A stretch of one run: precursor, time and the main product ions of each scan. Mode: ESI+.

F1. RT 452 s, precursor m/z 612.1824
strong (>30%): 577.5135
medium (5-30%): 612.1821 313.2676 314.2789 339.2829 338.2802 340.2953 576.5070 312.2636 595.5170

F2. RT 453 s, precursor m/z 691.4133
strong (>30%): 413.2663
medium (5-30%): 301.1410 319.1929 631.4619
weak (<5%): 576.5120 673.6012

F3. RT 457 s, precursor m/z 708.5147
strong (>30%): 708.5076 663.4521
medium (5-30%): 607.3892 551.3287 495.2709
weak (<5%): 262.1643 667.2328 579.5404 435.3221 280.1689

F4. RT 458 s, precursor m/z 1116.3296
strong (>30%): 1116.3225
medium (5-30%): 807.1584 806.6412 59.0613
weak (<5%): 807.1122 807.1844 806.6171 806.6752

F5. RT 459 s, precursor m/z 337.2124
strong (>30%): 59.0638 337.2111
medium (5-30%): 279.0932 263.2336 95.0873 81.0690
weak (<5%): 69.0712 109.1035 137.1335 67.0598

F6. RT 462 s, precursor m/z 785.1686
strong (>30%): 184.0726
medium (5-30%): 185.0752 767.6297 782.5562
weak (<5%): 767.6656 760.5763 124.9979

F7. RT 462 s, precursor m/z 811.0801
strong (>30%): 751.5781 627.5834
medium (5-30%): 184.0726 750.5862 626.5829 752.5793
weak (<5%): 628.6077 787.6486 808.0913 628.5844

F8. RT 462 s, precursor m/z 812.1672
strong (>30%): 184.0722 809.6454 810.6617 787.6782 812.1653 788.6691
medium (5-30%): 752.5853 750.5749 753.5765 751.5694

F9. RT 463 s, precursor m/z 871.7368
strong (>30%): 813.6843
medium (5-30%): 871.7354 184.0730

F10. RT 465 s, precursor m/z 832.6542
strong (>30%): 832.6591 774.6389
medium (5-30%): 670.6431 184.0726
weak (<5%): 652.6205 612.6112 773.4959 691.6014 630.6176 773.5312

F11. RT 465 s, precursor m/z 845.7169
strong (>30%): 787.6696
medium (5-30%): 845.7194 184.0732

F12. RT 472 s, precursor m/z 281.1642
strong (>30%): 151.0290 150.0264 149.0230
medium (5-30%): 281.1642 207.0937 206.0897
weak (<5%): 205.0835 122.0327 123.0351 121.0301

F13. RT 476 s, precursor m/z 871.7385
strong (>30%): 813.6834
medium (5-30%): 871.7396 184.0729
weak (<5%): 812.5552

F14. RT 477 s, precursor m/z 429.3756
strong (>30%): 429.3727
medium (5-30%): 165.0897
weak (<5%): 163.1123 149.0932 219.1432 205.1183 383.3380 191.1005 177.0908 303.2332

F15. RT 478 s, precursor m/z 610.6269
strong (>30%): 610.6331 575.5034
medium (5-30%): 59.0633 534.5624 593.6349 339.2755
weak (<5%): 326.3098 339.2964 337.2910 337.2742

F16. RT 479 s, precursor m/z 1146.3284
strong (>30%): 1146.3296
medium (5-30%): 1111.2938 371.1013 355.0699 429.0903 445.1194
weak (<5%): 503.1075 281.0506 341.0182 519.1385

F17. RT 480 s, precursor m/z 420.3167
strong (>30%): 420.3152
medium (5-30%): 325.0331 385.3419 411.3155 264.2727 313.0080 162.9428 149.0264 385.2125
weak (<5%): 145.1018

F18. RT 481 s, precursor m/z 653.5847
strong (>30%): 59.0621 618.5800 379.2879
medium (5-30%): 577.5804 651.5493 355.2851 407.3053 595.5726 380.2919 356.2859

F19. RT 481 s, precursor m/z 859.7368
strong (>30%): 801.6846
medium (5-30%): 859.7332 184.0719

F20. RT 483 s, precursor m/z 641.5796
strong (>30%): 606.5415 641.5860 341.2961
medium (5-30%): 340.2924 342.2986 339.2942 624.5653 604.5378
weak (<5%): 605.5359 301.1453

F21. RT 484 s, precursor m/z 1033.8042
strong (>30%): 643.5267 1033.8131 413.2669
medium (5-30%): 642.5795
weak (<5%): 642.5455

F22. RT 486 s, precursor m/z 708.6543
strong (>30%): 663.4536 88.1125 607.3822
medium (5-30%): 551.3295 603.6000 621.6046 602.5770 430.2466 690.6842 495.2716

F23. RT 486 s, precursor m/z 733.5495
strong (>30%): 628.5980 88.1140 184.0745 646.6192
medium (5-30%): 313.2793 592.5703 71.0608 420.3222 262.2596 610.5936

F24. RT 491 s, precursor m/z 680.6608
strong (>30%): 663.4528 607.3889
medium (5-30%): 551.3247 495.2640
weak (<5%): 439.2041

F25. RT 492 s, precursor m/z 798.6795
strong (>30%): 780.6744 618.6186 391.2812 739.5688
medium (5-30%): 184.0745 264.2680 781.5516 149.0250 600.6000 636.6278

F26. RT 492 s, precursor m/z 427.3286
strong (>30%): 427.3269
medium (5-30%): 162.9450 185.1154 418.3134 222.0211
weak (<5%): 264.2792 297.2430 184.0761 278.2794 264.2676

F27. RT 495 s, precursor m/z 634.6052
strong (>30%): 616.6042 634.6118
medium (5-30%): 250.2533 598.5921 262.2519
weak (<5%): 268.2694 264.2691 236.2345 617.4282 238.2600

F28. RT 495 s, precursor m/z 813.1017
strong (>30%): 184.0737 794.6825 632.6423
medium (5-30%): 787.6733 810.5908 809.6377 795.6863 632.6031 264.2742 264.2615

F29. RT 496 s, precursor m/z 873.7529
strong (>30%): 815.7018
medium (5-30%): 873.7544 184.0734

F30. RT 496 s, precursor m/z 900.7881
strong (>30%): 900.7899 841.6075
medium (5-30%): 717.6133 815.7066 184.0728 842.7107
weak (<5%): 840.6957 837.6810 695.6283 829.7140

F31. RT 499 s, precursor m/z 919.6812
strong (>30%): 919.6806 837.6791
medium (5-30%): 778.6068
weak (<5%): 654.6178 834.6816

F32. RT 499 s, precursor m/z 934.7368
strong (>30%): 876.6755 934.7342 656.5929
weak (<5%): 184.0724 816.6942

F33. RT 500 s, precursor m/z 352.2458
strong (>30%): 74.0983 352.2480
weak (<5%): 86.0986 335.1607

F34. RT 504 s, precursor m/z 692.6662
strong (>30%): 692.6569 414.2721 413.2658
medium (5-30%): 301.1388 302.1435 674.6362 657.5620 577.4990
weak (<5%): 630.6143 59.0637

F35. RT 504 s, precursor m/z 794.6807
strong (>30%): 794.6852
medium (5-30%): 264.2690 614.6210
weak (<5%): 184.0731 632.6222 132.1369 616.6622 611.4956 282.2776 602.6246

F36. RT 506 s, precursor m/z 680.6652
strong (>30%): 680.6649 663.4529
medium (5-30%): 59.0628 607.3921 551.3249 495.2636
weak (<5%): 604.5973 439.2036 381.2975 407.3125

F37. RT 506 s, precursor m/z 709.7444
strong (>30%): 88.1129 604.5988 622.6108
medium (5-30%): 264.2697 586.5977 59.0627

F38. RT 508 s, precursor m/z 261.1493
strong (>30%): 98.9747 139.9998 201.0727
medium (5-30%): 201.0897 159.9922 159.0403 99.9771 159.0110 160.0440

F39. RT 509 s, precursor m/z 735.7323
strong (>30%): 735.7342
medium (5-30%): 88.1124 630.6133
weak (<5%): 264.2657 648.6186 184.0741 648.6511 718.5366 630.6426 612.6014

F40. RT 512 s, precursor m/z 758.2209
strong (>30%): 758.2233
medium (5-30%): 184.0730 281.0516 503.1080 429.0891 341.0181
weak (<5%): 415.0384 355.0691 221.0832 207.0331

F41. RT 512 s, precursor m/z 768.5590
strong (>30%): 627.5323 184.0724 310.3103 282.2789 389.3109
medium (5-30%): 579.5330 361.2821 686.6091 341.2976 766.1603

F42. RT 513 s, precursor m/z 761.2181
strong (>30%): 761.2236
medium (5-30%): 184.0727
weak (<5%): 185.0763 417.0258 281.0528 282.0635 284.0565 506.1150 505.1097 431.0861

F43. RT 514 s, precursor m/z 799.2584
strong (>30%): 799.2467 184.0720
medium (5-30%): 391.2865 392.2883 149.0208 59.0640 337.2851 781.6458 338.2850 740.5504

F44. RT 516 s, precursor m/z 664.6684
strong (>30%): 664.6678 646.6396 608.3919 552.3307 496.2682
medium (5-30%): 495.2667 551.3295 440.2082 278.2849 629.5401

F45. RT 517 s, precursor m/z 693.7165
strong (>30%): 414.2701 693.7165 415.2765 658.5853 675.6575 301.1399
medium (5-30%): 302.1445 413.2652 579.5475 88.1135

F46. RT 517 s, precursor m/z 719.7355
strong (>30%): 719.7383
medium (5-30%): 88.1121 632.6364 441.3021
weak (<5%): 660.6241 184.0699 659.6271 339.2892 283.2800 618.6170

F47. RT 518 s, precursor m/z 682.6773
strong (>30%): 682.6800 665.4597
medium (5-30%): 609.3918 553.3363 59.0621 619.6311 637.6489 497.2700
weak (<5%): 552.3319 369.3513

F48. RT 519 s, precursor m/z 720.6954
strong (>30%): 720.6973
medium (5-30%): 579.5315 59.0624
weak (<5%): 619.6276 184.0717 703.6180 369.3601 702.6765 619.5969 88.1146

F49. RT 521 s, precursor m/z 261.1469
strong (>30%): 98.9738 140.0025 201.0741 99.9782
medium (5-30%): 140.9999 178.9612 159.0380

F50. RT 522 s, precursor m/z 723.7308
strong (>30%): 723.7323
medium (5-30%): 88.1124 663.4565 618.6160 370.3553 369.3533 636.6284
weak (<5%): 607.3895 551.3270 264.2699

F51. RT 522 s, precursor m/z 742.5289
strong (>30%): 308.2952 337.2758 701.5469 363.2885 601.5057 306.2805 282.2739 699.4952 707.5207
medium (5-30%): 701.5102

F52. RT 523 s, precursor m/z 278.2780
strong (>30%): 149.0229 158.0116
medium (5-30%): 205.0882 98.9761 218.0416
weak (<5%): 218.0703 157.9753 121.0329

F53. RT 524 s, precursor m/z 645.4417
strong (>30%): 645.4427
weak (<5%): 263.2576 262.2523 627.6046 627.6331 643.4935 589.3776 277.2647 265.2663 264.2719

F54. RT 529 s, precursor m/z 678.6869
strong (>30%): 678.6867
medium (5-30%): 660.6626 580.5380 661.4543 59.0625
weak (<5%): 643.5609 661.6549 293.3000 291.2317 642.6492

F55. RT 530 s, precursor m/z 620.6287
strong (>30%): 620.6325
medium (5-30%): 602.6218 266.2860 354.3759
weak (<5%): 284.2970 525.2213 603.6301 603.3608 254.2909 603.6072

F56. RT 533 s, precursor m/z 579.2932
strong (>30%): 301.1408
medium (5-30%): 579.2940

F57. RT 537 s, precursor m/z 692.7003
strong (>30%): 692.7007
medium (5-30%): 414.2695 413.2666 301.1414 59.0628 302.1436
weak (<5%): 657.5859 634.6459 339.2926 674.6653

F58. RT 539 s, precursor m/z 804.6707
strong (>30%): 804.6738 414.2685 413.2667
medium (5-30%): 575.5068 745.4785 493.4232 601.5150 621.4886
weak (<5%): 573.4825 787.6475

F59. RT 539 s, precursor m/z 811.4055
strong (>30%): 811.4031 184.0720
medium (5-30%): 709.3823
weak (<5%): 185.0752 600.5199 752.5208 751.6429

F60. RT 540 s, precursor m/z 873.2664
strong (>30%): 873.2679
medium (5-30%): 786.6006 184.0735
weak (<5%): 59.0637 575.5020 870.9036 687.6586 870.4833 185.0772 813.5966

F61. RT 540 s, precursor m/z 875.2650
strong (>30%): 875.2676
weak (<5%): 59.0624 184.0781 788.6218 602.5133 788.5914 815.6306 815.4861 788.6642 816.5852

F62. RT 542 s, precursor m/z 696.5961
strong (>30%): 678.6741 581.5424 369.3513
medium (5-30%): 423.3415 537.4910 397.3453 293.2083 311.2267 579.5349 660.6569

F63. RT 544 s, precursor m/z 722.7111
strong (>30%): 722.7134
medium (5-30%): 59.0626
weak (<5%): 646.6541 705.4717 704.6924 425.3645 521.4513 521.4689 522.5273 549.4911

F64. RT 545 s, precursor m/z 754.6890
strong (>30%): 754.6857
medium (5-30%): 523.4755 88.1130
weak (<5%): 737.6756 577.5308 236.2342 577.5067 686.6533 719.6161 495.4323

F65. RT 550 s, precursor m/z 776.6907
strong (>30%): 88.1131 716.4604 549.4919
medium (5-30%): 577.5140 385.2704 184.0702 640.6194 640.6402 716.5021 680.6093

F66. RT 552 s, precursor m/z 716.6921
strong (>30%): 716.6915
medium (5-30%): 59.0626
weak (<5%): 714.4227

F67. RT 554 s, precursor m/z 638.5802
strong (>30%): 621.3065 620.6498
medium (5-30%): 620.6716 269.3014 268.3000 603.5434 509.1785 271.2084 565.2379 603.6176

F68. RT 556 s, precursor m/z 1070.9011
strong (>30%): 1070.8943 680.6176 413.2647
medium (5-30%): 663.4434

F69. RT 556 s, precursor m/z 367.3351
strong (>30%): 88.1129 367.3375 89.1162
weak (<5%): 322.3090 280.0962

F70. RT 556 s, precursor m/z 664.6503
strong (>30%): 664.6483
medium (5-30%): 608.3917 552.3312 496.2717
weak (<5%): 646.6430 369.3517 495.2568 551.3277 440.2061 647.5707

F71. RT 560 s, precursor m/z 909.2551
strong (>30%): 909.2571
medium (5-30%): 597.4879 599.5052 598.4911 600.5071 892.7075
weak (<5%): 431.0913 430.0883 429.0874 355.0708

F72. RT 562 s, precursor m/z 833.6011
strong (>30%): 833.5969 522.4584
medium (5-30%): 521.4542 816.6811 550.4920 576.5082 524.4765 549.4902 523.4723 184.0731

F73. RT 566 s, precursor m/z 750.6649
strong (>30%): 750.6566 549.4832
medium (5-30%): 88.1131 477.3916 479.4057
weak (<5%): 521.4521 505.4285 453.3900 451.3759 563.5062

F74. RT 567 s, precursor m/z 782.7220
strong (>30%): 184.0729 551.5024
medium (5-30%): 723.4907 88.1128 523.4836 579.5292 599.5017 747.6207 765.6548 780.0525

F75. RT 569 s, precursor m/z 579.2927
strong (>30%): 301.1414
medium (5-30%): 579.2950

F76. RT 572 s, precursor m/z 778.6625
strong (>30%): 778.6719 743.6224
medium (5-30%): 473.3272 577.5106 576.5039 221.0479 761.6427 760.7490
weak (<5%): 761.6757 575.5085

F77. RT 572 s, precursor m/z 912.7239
strong (>30%): 601.5121 600.5057 895.7280 602.5187 603.5244
medium (5-30%): 599.5063 615.4959 877.7222 614.4822
weak (<5%): 575.5008

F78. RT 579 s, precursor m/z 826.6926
strong (>30%): 826.6926
medium (5-30%): 603.5294 527.4084 525.3948
weak (<5%): 529.4231 809.7383 161.1351 808.7495 184.0741 548.4731

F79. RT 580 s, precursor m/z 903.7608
strong (>30%): 903.7583
medium (5-30%): 821.6620
weak (<5%): 845.6688 59.0622 603.5275 897.6926 886.7836 886.8282 885.8065 604.5300

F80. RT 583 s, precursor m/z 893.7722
strong (>30%): 574.4915 876.7173 572.4758 573.4864 598.4929 622.4893 596.4745 571.4718
medium (5-30%): 597.4869 621.4858

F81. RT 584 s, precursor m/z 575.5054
strong (>30%): 575.5031
medium (5-30%): 280.1623 149.0225 279.1582
weak (<5%): 205.0844 206.0899 150.0263 557.5678 296.1806 123.1166

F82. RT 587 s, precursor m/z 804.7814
strong (>30%): 603.5339 575.5015 505.4254 522.5218 547.4708 509.4563 786.7686 507.4398
medium (5-30%): 545.4547 531.4373

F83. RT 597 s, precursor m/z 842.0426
strong (>30%): 577.5351 783.5820 543.4383 601.4901 554.4883
medium (5-30%): 184.0710 371.0926 579.5318 578.5027 568.4509

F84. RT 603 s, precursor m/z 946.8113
strong (>30%): 601.5175 929.7576 625.5182 649.5183 647.5029 599.5022
medium (5-30%): 623.5023 311.2356 339.2891 627.5347

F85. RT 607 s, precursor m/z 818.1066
strong (>30%): 800.7786 519.4456 545.4822 518.5333 800.7543 520.5366 184.0773 577.5075 538.5473 520.5276

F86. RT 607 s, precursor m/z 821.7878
strong (>30%): 548.4752 576.5067 524.4749 547.4717 550.4913 523.4720 522.4601 575.5034
medium (5-30%): 549.4876 521.4575

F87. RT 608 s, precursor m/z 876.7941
strong (>30%): 876.7812
medium (5-30%): 578.5128 577.5071 859.7559 576.5016 579.5162 603.5222 602.5123 575.4955 604.5286

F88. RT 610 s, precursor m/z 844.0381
strong (>30%): 547.4692 575.4934 573.5091 551.5014 826.8212 549.4797 826.7888 560.5606 825.8709 783.9561

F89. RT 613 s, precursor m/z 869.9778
strong (>30%): 782.5734 587.6094 599.5233 550.4822 782.5547 588.5874
medium (5-30%): 852.7721 851.7502 599.4976 575.5067

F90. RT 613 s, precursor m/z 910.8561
strong (>30%): 589.5191 892.8476 893.7603 611.5007
medium (5-30%): 625.5176 563.5035 623.4996 613.5161 637.5132 612.6030

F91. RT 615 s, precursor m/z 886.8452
strong (>30%): 589.5181 601.5190 587.5031 869.7597 599.5031
medium (5-30%): 591.5310 615.5338
weak (<5%): 851.7452 603.5322 606.6157

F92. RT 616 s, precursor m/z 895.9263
strong (>30%): 551.5010 88.1126 579.5279 827.6991 580.5248 598.5815 578.5206 89.1171 623.5009 601.5179

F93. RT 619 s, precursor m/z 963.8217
strong (>30%): 963.8165
medium (5-30%): 881.7458 903.7106 946.7995
weak (<5%): 945.8697 919.7397 945.9277 881.8025 652.5311 905.7676

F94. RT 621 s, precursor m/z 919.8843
strong (>30%): 614.8952 613.8915 615.8982 88.1128
weak (<5%): 606.5551 604.5374 89.1157 612.8855

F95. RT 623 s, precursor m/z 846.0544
strong (>30%): 758.5637 549.4987 575.5040 828.8493 758.5901 575.4807
medium (5-30%): 547.4552 603.5328 600.5060 550.4943

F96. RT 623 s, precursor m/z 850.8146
strong (>30%): 577.5110 576.5067 553.5110 552.5068 551.4987
medium (5-30%): 550.4914 579.5253 575.5038 578.5227 549.4861

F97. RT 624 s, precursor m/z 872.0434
strong (>30%): 575.5062 599.5017 577.5175 601.5096 600.5070 576.5090
medium (5-30%): 855.7287 598.4913 573.4841 574.4863

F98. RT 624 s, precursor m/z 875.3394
strong (>30%): 601.5165 577.5159 575.5010 602.5214 576.5051 578.5200
medium (5-30%): 858.7623 603.5334 857.7592 604.5362

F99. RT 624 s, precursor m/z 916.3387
strong (>30%): 916.3384 611.8780 612.8849 613.8910
medium (5-30%): 610.8726 614.8937
weak (<5%): 913.4155

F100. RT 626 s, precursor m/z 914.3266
strong (>30%): 914.3289 610.8740 609.8680
medium (5-30%): 611.8798 612.8863 613.8915
weak (<5%): 895.8679 608.8609 592.5349 896.8713

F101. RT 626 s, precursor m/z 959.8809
strong (>30%): 959.8790
medium (5-30%): 102.1283
weak (<5%): 88.1130 103.1308 612.9019 603.5297 613.8902 103.0846

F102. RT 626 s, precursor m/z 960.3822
strong (>30%): 960.3834
medium (5-30%): 613.8901
weak (<5%): 612.8901 59.0628 102.1265 612.8562 103.1333 943.8237 900.2872 943.7673

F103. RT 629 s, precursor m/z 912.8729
strong (>30%): 591.5349 894.8617
medium (5-30%): 895.7698 625.5172 613.5160 614.6234 264.2672 287.2362 565.5206 632.6347

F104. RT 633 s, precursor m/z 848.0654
strong (>30%): 575.5018 577.5208 549.4888 550.4960 574.4900 576.4997 830.8544 548.4805
medium (5-30%): 547.4554 830.7507

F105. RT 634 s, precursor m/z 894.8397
strong (>30%): 578.5269 577.5198 551.5090 88.1129 552.5139 597.4981 579.5410 834.7515 829.6863 877.7134

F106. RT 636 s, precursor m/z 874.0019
strong (>30%): 576.5051 575.5042 600.5051 856.7462 574.4913
medium (5-30%): 577.5156 599.4993 601.5132 578.5159 602.5233

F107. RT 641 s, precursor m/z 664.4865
strong (>30%): 369.3518
medium (5-30%): 496.2701 552.3345 608.3807 552.3501 440.1990 647.5647 608.4081 495.2641
weak (<5%): 607.3834

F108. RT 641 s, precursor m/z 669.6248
strong (>30%): 371.3592 370.3554 669.6299 372.3621
medium (5-30%): 369.3502
weak (<5%): 162.1358

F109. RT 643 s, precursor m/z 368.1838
strong (>30%): 88.1124 89.1169
medium (5-30%): 323.3097 90.1183
weak (<5%): 256.2142 102.1259 312.2808 162.1377 159.1186 255.2126

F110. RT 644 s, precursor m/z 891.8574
strong (>30%): 592.5372 604.5383 591.5347
medium (5-30%): 603.5345 618.5526 578.5226 590.5214 594.5529 577.5195 617.5504

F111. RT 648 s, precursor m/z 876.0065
strong (>30%): 602.5189 576.5064 578.5213 577.5180 601.5154 575.5029
medium (5-30%): 858.7632 604.5384 603.5403
weak (<5%): 603.5199

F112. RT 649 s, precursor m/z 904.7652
strong (>30%): 605.5483 603.5330
medium (5-30%): 607.5616 631.5649 577.5191 887.8066 575.5045 265.2526 901.9435
weak (<5%): 341.3050

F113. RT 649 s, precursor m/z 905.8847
strong (>30%): 606.5523 604.5377 605.5492 603.5341
medium (5-30%): 608.5679 632.5704 888.8118 578.5234 607.5683 631.5671

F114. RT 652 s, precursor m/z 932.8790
strong (>30%): 633.5784 603.5323 631.5605 632.5658
medium (5-30%): 635.5916 630.5549 634.5850 605.5450 915.8318 604.5406

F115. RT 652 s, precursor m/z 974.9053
strong (>30%): 974.9050
medium (5-30%): 873.7800 88.1134
weak (<5%): 872.7758 605.5377 957.9367 580.5347 956.9501 957.8554 871.7648

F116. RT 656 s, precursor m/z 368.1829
strong (>30%): 88.1128 89.1154
medium (5-30%): 90.1190
weak (<5%): 102.0859 333.2657 323.3053 161.1320

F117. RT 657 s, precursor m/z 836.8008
strong (>30%): 563.5350 836.8030 537.5243
medium (5-30%): 577.5172 819.7780 565.5530 551.5060
weak (<5%): 591.5761 184.0718

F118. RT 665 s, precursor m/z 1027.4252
strong (>30%): 1027.4308 634.9381
medium (5-30%): 635.9418 760.0137 633.9497
weak (<5%): 760.0310 633.9122 509.8455

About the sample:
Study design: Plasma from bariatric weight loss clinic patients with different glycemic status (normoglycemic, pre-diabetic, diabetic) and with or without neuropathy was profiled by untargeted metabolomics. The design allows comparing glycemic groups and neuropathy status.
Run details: method: reversed-phase LC-MS positive mode QTOF; run type: pooled QC
Dataset: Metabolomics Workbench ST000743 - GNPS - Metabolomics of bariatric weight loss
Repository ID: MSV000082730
